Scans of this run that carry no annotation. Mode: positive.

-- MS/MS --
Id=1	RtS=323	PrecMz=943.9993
      m/z Intensity
  943.998       100
  622.023        43
  915.558        38
  256.813        36
  228.116        33
  819.053        30
  524.825        28
  327.122        27
  873.950        27
  282.006        27
  120.083        26
  326.185        25
  247.142        25
  717.273        25
  292.108        23
  886.964        23
  500.834        20
  410.854        19
  752.005        18
  883.609        17
  884.216        17
  595.093        16

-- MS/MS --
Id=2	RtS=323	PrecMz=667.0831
      m/z Intensity
  622.026       100
  371.982        19
  393.973        19
  503.856        18
  629.846        15
  480.951        14
  403.105        14
  289.939        13
  411.970        12
  425.696        12
  232.895        12
  495.004        12
  247.970        11
  228.122        10
  409.663         9
  623.016         9
  665.139         8
  663.438         8
  624.032         8
  522.999         6

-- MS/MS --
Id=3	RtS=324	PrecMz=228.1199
      m/z Intensity
  228.121       100
  154.059        22
  113.092        18
  141.956        16
  186.943        16
  145.924        13
  144.956        12

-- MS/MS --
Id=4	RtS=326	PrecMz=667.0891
      m/z Intensity
  623.037       100
  622.022        96
  347.130        39
  368.044        34
  266.064        32
  252.883        31
  199.978        30
  133.085        29
  391.890        27
  477.986        27
  570.089        26
  352.950        25
  228.117        23
  228.100        23
  274.927        22
  665.479        20
  487.890        20
  423.061        19
  537.825        16
  559.812        16
  519.607        16
  574.718        15

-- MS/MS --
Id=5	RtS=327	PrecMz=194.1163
      m/z Intensity
  194.119       100
  135.048        14

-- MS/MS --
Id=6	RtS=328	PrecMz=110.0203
      m/z Intensity
   99.012       100
  110.021        54
   82.997        47

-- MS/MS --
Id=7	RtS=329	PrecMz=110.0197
      m/z Intensity
   98.513       100
  110.022        35
   89.507        27
   99.016        26
   81.521        12
  107.520         9

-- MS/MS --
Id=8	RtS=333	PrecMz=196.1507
      m/z Intensity
  196.150       100
  173.134        86
   89.040        13
  136.894        12
  159.117        11
  159.965        10
  155.120         9
  140.946         8
  115.938         6
  155.967         6

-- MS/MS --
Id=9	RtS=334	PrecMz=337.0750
      m/z Intensity
  337.076       100
  226.062        33
  295.911        22
  315.347        21
  294.878        18
  188.122        17
  233.062        15
  335.224        15
  186.066        13
  302.024        13
  331.211         6
  212.100         5

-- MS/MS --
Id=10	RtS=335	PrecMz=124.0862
      m/z Intensity
  124.090       100
  113.960        16

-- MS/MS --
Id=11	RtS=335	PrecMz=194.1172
      m/z Intensity
  194.121       100
   90.973        19
  136.088        14
  152.057        14

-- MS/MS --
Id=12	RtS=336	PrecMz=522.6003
      m/z Intensity
  522.597       100
  504.841        13
  454.720        12
  298.346         8
  409.022         8
  271.114         8
  329.924         7
  495.743         7
  262.056         6
  402.113         6
  481.126         6
  327.757         6
  185.955         5

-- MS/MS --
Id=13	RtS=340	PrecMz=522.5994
      m/z Intensity
  522.596       100
  340.025        12
  498.987        11
  464.862        10
  146.993        10
  341.910         9
  342.031         8
  345.025         8
  502.125         7
  318.964         7
  387.747         6
  326.195         6
  356.003         5
  314.039         5
  301.982         4

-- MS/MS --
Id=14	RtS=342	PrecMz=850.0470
      m/z Intensity
  808.015       100
  685.088        35
  185.087        33
  475.239        31
  179.090        26
  563.978        25
  696.008        23
  228.113        23
  772.055        21
  675.979        21
  808.997        20
  812.846        19
  230.134        18
  545.830        18
  743.866        16
  474.951        16
  713.007        15
  771.486        14
  826.083        14
  563.905        12
  787.022        12
  656.993        12

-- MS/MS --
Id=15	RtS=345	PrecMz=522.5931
      m/z Intensity
  522.591       100
  199.981        15
  390.345        10
  254.796         7
  220.102         7
  322.064         7
  270.333         7
  338.026         7
  297.952         7
  201.835         6
  298.302         6
  270.310         6
  416.755         5
  399.734         5
  411.957         3

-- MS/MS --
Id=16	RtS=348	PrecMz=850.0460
      m/z Intensity
  808.003       100
  850.058        47
  808.999        37
  740.945        28
  691.907        23
  258.931        20
  156.983        17
  655.992        17
  676.973        17
  196.863        16
  228.119        16
  570.793        16
  809.994        15
  706.429        15
  821.729        15
  350.970        14
  476.919        13
  727.625        13
  789.977        12
  592.910         8
  398.919         7
  747.775         7

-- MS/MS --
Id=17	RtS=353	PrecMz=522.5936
      m/z Intensity
  522.593       100
  269.305         6
  291.110         5
  444.927         5
  267.052         5
  306.045         4
  302.046         4
  279.217         4
  481.124         4
  508.346         4
  174.973         4
  298.342         3
  270.322         1

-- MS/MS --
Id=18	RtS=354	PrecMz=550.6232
      m/z Intensity
  550.628       100
  539.014         9
  314.170         9
  228.121         8
  115.962         7
  461.118         7
  518.007         7
  338.055         7
  424.119         6
  471.041         6
  545.952         6
  133.098         6
  538.500         6
  223.134         5
  527.495         5
  388.684         5
  497.316         4
  298.348         4
  331.109         4
  425.019         4
  408.288         4
  548.625         4

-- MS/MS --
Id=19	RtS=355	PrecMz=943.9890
      m/z Intensity
  943.984       100
  527.843        25
  362.000        23
  121.070        22
  371.165        21
  925.774        20
  472.744        19
  524.871        19
  661.036        17
  347.976        17
  764.990        16
  384.722        15
  771.783        14
  478.850        13
  805.047        12
  905.975        12
  680.108        10
  921.922         8
  503.590         8
  596.828         6
  905.168         5

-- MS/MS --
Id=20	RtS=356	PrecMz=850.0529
      m/z Intensity
  807.999       100
  439.913        23
  392.733        19
  299.940        17
  675.976        17
  611.712        17
  780.442        15
  850.055        15
  228.111        14
  663.102        14
  813.220        14
  519.192        14
  517.123        13
  337.015        13
  751.133        12
  614.016        11
  651.776        10
  650.838         9
  808.971         9
  298.910         8
  571.212         7
  368.362         6

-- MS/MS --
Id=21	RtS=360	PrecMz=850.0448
      m/z Intensity
  807.996       100
  808.997        28
  362.013        22
  268.999        17
  368.750        16
   96.924        15
  503.001        14
  813.616        12
  787.727        11
  439.966        11
  675.975        10
  319.929        10
  632.024        10
  635.978         9
  804.705         9
  583.973         9
  591.010         9
  543.974         8
  563.952         7
  734.039         7
  631.434         4
  847.741         4

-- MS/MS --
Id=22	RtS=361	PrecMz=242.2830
      m/z Intensity
  242.282       100
  184.829         5

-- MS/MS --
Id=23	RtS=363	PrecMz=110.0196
      m/z Intensity
  110.018       100
   87.002        27

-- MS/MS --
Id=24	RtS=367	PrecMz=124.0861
      m/z Intensity
  124.088       100
  113.954        24
   98.961         9

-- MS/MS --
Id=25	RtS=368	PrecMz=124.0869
      m/z Intensity
  124.085       100
  100.942        18

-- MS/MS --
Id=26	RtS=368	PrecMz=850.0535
      m/z Intensity
  808.012       100
  153.069        28
  850.047        21
  455.933        20
  475.658        19
  563.957        17
  581.839        17
  613.518        16
  206.142        16
  320.262        16
  549.585        16
  169.116        16
  380.997        13
  411.946        13
  430.801        13
  676.987        13
  807.874        13
  675.561        11
  762.900        11
  578.561        11
  809.018        11
  584.575        10

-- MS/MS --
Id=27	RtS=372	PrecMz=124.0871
      m/z Intensity
  124.087       100
  115.943         7

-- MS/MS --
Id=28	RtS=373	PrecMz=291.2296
      m/z Intensity
  205.922       100
  235.222        99
  168.852        83
  123.008        77
  121.020        74
  200.862        70
   93.974        61

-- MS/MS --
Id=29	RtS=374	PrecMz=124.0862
      m/z Intensity
  124.086       100
   84.962        29
  115.967        16
  107.061        15
  105.031        11

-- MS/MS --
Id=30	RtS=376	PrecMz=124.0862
      m/z Intensity
  124.087       100
  113.962        31

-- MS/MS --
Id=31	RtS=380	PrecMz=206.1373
      m/z Intensity
  206.136       100
  188.132        15
  125.988        10
  102.054         7
  190.132         7
   80.947         4

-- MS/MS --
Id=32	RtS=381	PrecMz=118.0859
      m/z Intensity
  118.086       100
  118.117         7
  117.962         7

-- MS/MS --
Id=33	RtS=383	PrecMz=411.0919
      m/z Intensity
  411.091       100
  289.222        14
  228.123         9
  328.173         9
  169.061         8
  301.018         8
  370.153         7
  263.782         5
  138.986         4
  272.735         4
  386.809         4
  409.166         2

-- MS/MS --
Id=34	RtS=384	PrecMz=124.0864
      m/z Intensity
  124.087       100
  113.964        26
  108.062        21

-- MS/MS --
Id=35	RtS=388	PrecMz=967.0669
      m/z Intensity
  921.999       100
  923.020        29
  866.831        26
  565.137        23
  262.100        23
  650.586        22
  965.000        22
  414.013        20
  375.665        18
  557.033        15
  927.145        15
  921.884        14
  924.013        14
  228.123        13
  931.649        13
  238.948         7
  212.846         7
  925.223         6
  488.679         5

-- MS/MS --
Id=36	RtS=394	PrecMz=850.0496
      m/z Intensity
  807.993       100
  228.117        43
  850.047        26
  166.918        25
  270.164        24
  250.924        24
  675.984        24
  672.643        20
  712.643        20
  544.974        20
  566.637        19
  650.777        19
  811.019        17
  295.198        17
  308.754        14
  752.944        14
  221.963        13
  648.928        12
  628.792        12
  816.071        11
  635.966        11
  810.025        10

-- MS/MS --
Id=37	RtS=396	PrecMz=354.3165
      m/z Intensity
  354.319       100
  331.302        56
  313.296        33
  102.042        29
  137.134        19
  352.297        18
   85.053        17
  331.767        15
  332.304        14
  313.872        10
  297.176         9
  161.061         8
  315.824         7
  228.110         3

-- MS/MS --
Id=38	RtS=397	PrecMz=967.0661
      m/z Intensity
  922.018       100
  789.975        33
  232.915        31
  349.925        26
  725.698        22
  375.933        22
  818.011        22
  369.855        22
  453.955        20
  565.972        19
  924.012        19
  426.684        18
  326.796        17
  641.613        17
  513.020        17
  921.909        17
  695.990        16
  846.625        15
  885.686        15
  252.807        15
  260.828        14
  679.008        14

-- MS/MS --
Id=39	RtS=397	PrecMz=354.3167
      m/z Intensity
  354.320       100
  331.301        40
  228.120        20
  313.290        18
   99.065        17
  352.348        13
   77.009        10
  174.984        10
  308.228         9
  278.874         8
  333.307         8
  175.109         7
  295.278         6
  313.328         4
   97.045         3
  314.287         3
  333.943         2
  255.290         2
  332.296         2

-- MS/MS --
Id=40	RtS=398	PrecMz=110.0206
      m/z Intensity
   98.511       100
   89.507        59
   99.512        53
   90.505        31
  110.021        17

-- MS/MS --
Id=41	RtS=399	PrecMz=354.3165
      m/z Intensity
  354.319       100
  331.301        54
  228.118        24
  205.822        23
  352.358        17
  335.277        13
  101.060        12
  332.291        12
  120.049        12
  313.271        11
  167.122        11
  129.072        11
   75.029        10
   99.061         9
  142.935         9
  311.279         9
  236.036         8
  294.246         8
  179.140         8
  185.026         8
  218.919         7
  314.292         7

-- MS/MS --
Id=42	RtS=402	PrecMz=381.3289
      m/z Intensity
  381.329       100
  181.077        20
  363.303        16
  361.291         8
  345.242         6

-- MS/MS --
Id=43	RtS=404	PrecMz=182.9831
      m/z Intensity
  141.959       100
  157.978        22
   97.970        21
  140.989        16
  182.980        14
  137.131        13
  141.921        12
  159.971        11
   96.971         6
  143.958         5

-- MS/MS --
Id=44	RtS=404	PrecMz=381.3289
      m/z Intensity
  381.330       100
  101.068        24
  336.073        22
  324.226        18
  334.045        16
  192.841        15
  360.217        11
  257.138        10
  300.068         4

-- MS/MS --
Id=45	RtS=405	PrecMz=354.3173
      m/z Intensity
  354.316       100
  331.298        37
  313.293        21
  336.305        18
  332.303        16
  228.116        15
  223.020        13
  296.289        12
   99.065        12
  113.074        11
  229.002        11
  294.207        10
  333.310        10
  217.045        10
  101.041        10
  314.304         9
  237.109         9
  301.268         9
  103.053         9
  206.820         9
  321.017         9
  307.072         8

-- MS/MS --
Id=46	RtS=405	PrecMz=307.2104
      m/z Intensity
  218.870       100
   80.947        64
  305.291        56
  250.887        54
  122.015        53
  254.877        52
  239.109        43
  291.803        39
  184.822        18

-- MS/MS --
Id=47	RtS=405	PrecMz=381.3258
      m/z Intensity
  381.326       100
  347.259        17
  208.823        16
  181.096        14
  291.867        12
  212.949        11
  336.087        10
  287.212         4

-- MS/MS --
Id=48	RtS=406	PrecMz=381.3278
      m/z Intensity
  381.331       100
  309.244        13
  367.752        13
  341.058        12
  133.925        12
  315.790        11
  246.844        10
  341.229        10
  296.910         9
  342.200         7
  379.359         4
  317.754         4

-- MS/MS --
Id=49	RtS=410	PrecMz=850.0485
      m/z Intensity
  808.010       100
  228.119        75
  676.971        29
  164.921        22
  702.479        22
  600.990        22
  225.882        21
  850.053        17
  584.980        16
  559.942        15
  709.828        15
  782.093        15
  809.015        15
  661.075        13
  712.612        13
  784.679        12
  742.663        11
  771.404        11
  655.968        10
  810.005        10
  808.184         7
  559.271         5

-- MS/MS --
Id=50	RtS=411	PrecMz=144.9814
      m/z Intensity
  144.981       100
  131.961        55
  121.965        33
  122.018         9
  103.955         8
  118.964         7
  122.968         6
  117.977         6
  128.069         5
   97.970         5

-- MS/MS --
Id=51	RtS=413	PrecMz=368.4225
      m/z Intensity
  368.425       100
  366.381        16
  219.989        12
  198.864        10
  228.129         9
  133.924         9
  327.900         6
  306.246         6
  123.128         3

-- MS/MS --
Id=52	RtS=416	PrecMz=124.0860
      m/z Intensity
  124.087       100
  115.962         6

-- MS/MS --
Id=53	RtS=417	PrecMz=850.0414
      m/z Intensity
  808.000       100
  850.048        54
  248.910        24
  809.170        23
  228.116        21
  730.662        20
  268.980        20
  125.030        19
  237.044        19
  424.052        19
  783.014        19
  635.975        19
  808.989        19
  648.708        17
  456.153        17
  655.952        16
  810.056        15
  556.565        15
  411.938        14
  534.647        14
  684.649        14
  697.683        14

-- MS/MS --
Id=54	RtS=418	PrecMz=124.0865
      m/z Intensity
  124.087       100
  113.965        22

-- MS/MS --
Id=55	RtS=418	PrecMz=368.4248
      m/z Intensity
  368.420       100
  145.109        12
  220.920        12
  138.919        12
  226.123        11
   80.944        10
  295.821         8
  360.051         8
  326.013         8
  248.843         7
  308.778         7
  351.022         7
  324.364         6

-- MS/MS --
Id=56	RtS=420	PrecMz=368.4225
      m/z Intensity
  368.423       100
  307.211        20
  260.055        14
  333.282         9
  308.766         9
  101.071         9
  228.114         8
  314.294         7
  316.774         7

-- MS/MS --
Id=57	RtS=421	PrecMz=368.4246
      m/z Intensity
  368.427       100
  138.010        19
  350.192        17
  326.023        15
  344.203        15
  241.188        14
  333.073        14
  283.150        14
  325.863        13
  318.996        11
  326.195        10
  240.988         8

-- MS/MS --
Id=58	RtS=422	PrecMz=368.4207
      m/z Intensity
  368.424       100
  228.121        29
  165.119        20
  248.804        16
  248.849        13
  349.354        10

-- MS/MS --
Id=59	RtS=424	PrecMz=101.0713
      m/z Intensity
  101.070       100
  100.510        16
  101.106        12

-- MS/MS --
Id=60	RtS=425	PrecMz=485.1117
      m/z Intensity
  485.109       100
  228.117        12
  256.113         7
  281.048         6
  124.938         6
  295.055         6
  300.081         6
  445.267         6
  300.062         6
  297.090         5
  284.025         5
   85.025         5
  298.036         4
  158.963         4
  236.031         4
  196.858         4
  350.754         4
  482.278         3
  482.369         3
  208.027         3
  447.239         3
  440.971         2

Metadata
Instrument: maXis
Run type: blank
Study: skin swabs
